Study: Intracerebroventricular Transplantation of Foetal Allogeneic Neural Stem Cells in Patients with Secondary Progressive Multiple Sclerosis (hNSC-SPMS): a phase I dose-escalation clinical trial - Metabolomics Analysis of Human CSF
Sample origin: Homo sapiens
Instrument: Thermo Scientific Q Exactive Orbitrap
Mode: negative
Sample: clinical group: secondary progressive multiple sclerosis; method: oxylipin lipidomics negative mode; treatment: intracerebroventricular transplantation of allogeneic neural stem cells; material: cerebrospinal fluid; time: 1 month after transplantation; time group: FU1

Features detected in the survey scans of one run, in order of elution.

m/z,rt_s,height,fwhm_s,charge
506.037,139,4.5e4,3,-
341.065,139,3.6e4,3,-
576.116,139,3.4e4,2,-
323.054,139,3.2e4,3,-
243.088,139,3.2e4,4,-
302.005,139,3.0e4,4,-
432.009,139,3.0e4,2,-
329.073,139,2.9e4,3,-
192.066,139,2.6e4,2,-
305.088,139,2.4e4,4,-
182.921,139,2.0e4,77,-
200.858,139,2.0e4,78,-
405.192,140,6.2e4,2,-
329.176,140,4.3e4,2,-
351.130,140,4.1e4,3,-
303.145,140,3.6e4,5,-
363.024,140,3.5e4,3,-
283.155,140,3.0e4,17,-
282.995,140,2.4e4,5,-
385.963,140,2.3e4,3,-
301.006,140,1.4e5,4,-
301.023,140,5.9e4,3,-
357.192,140,2.1e4,25,-
300.025,140,7.6e4,3,-
353.014,140,2.2e4,2,-
355.177,140,2.1e4,27,-
167.070,140,2.0e4,50,-
179.985,141,1.9e4,2,-
257.139,141,6.3e4,19,-
658.158,141,4.1e4,147,-
183.004,142,1.3e5,5,-
331.192,142,3.9e4,2,-
357.924,142,2.8e4,64,-
407.208,142,1.6e5,2,1
526.350,143,5.2e4,3,-
245.139,143,3.2e4,17,-
118.926,144,6.1e4,8,-
428.093,144,2.4e4,3,-
465.213,144,2.1e4,4,-
411.158,144,1.8e5,4,1
552.149,144,2.2e4,65,-
333.963,145,1.9e4,64,-
357.007,145,7.8e4,3,-
365.904,145,6.2e4,3,-
342.964,145,3.4e4,2,-
377.930,145,2.8e4,3,-
383.982,145,2.5e4,2,-
154.927,145,2.2e4,14,-
329.927,145,2.0e4,2,-
373.187,145,1.9e4,19,-
535.997,145,2.3e5,2,1
218.982,145,2.1e5,139,-
226.006,145,1.7e5,2,-
291.016,145,1.3e5,2,-
242.038,145,1.2e5,3,-
227.004,145,1.2e5,3,-
243.036,145,1.0e5,2,-
343.962,145,9.9e4,2,-
277.016,145,7.2e4,2,-
331.009,145,6.8e4,3,-
375.933,145,6.6e4,3,-
385.962,145,6.6e4,3,-
340.964,145,6.1e4,3,-
235.926,145,6.0e4,66,-
235.944,145,5.8e4,66,-
287.045,145,5.4e4,3,-
485.978,145,4.9e4,2,-
309.014,145,4.7e4,2,-
367.901,145,4.1e4,3,-
279.013,145,3.7e4,2,-
283.086,145,3.6e4,2,-
216.124,145,3.4e4,146,-
269.151,145,2.7e4,80,-
756.074,145,2.2e4,2,-
255.135,145,2.2e4,60,-
501.087,145,2.0e4,68,-
185.118,146,1.1e5,111,-
300.025,146,1.0e5,3,-
301.023,146,8.0e4,3,-
232.998,146,5.5e4,132,-
731.177,146,4.4e4,115,1
223.374,146,4.1e4,2,-
222.680,146,3.5e4,3,-
286.970,146,3.0e4,61,-
267.929,146,2.9e4,71,-
344.961,146,2.7e4,2,-
160.973,146,2.0e4,66,-
333.933,146,1.9e4,2,-
353.014,146,2.4e4,2,-
367.014,146,2.3e4,2,-
403.197,146,2.2e4,5,-
729.179,147,8.5e4,145,-
744.141,147,2.4e4,103,-
270.079,147,1.3e5,2,1
493.069,147,1.9e4,72,-
327.974,147,2.6e4,5,-
328.904,147,2.0e4,62,-
227.129,148,5.6e4,44,-
289.166,148,5.1e4,3,-
223.094,148,2.4e4,6,-
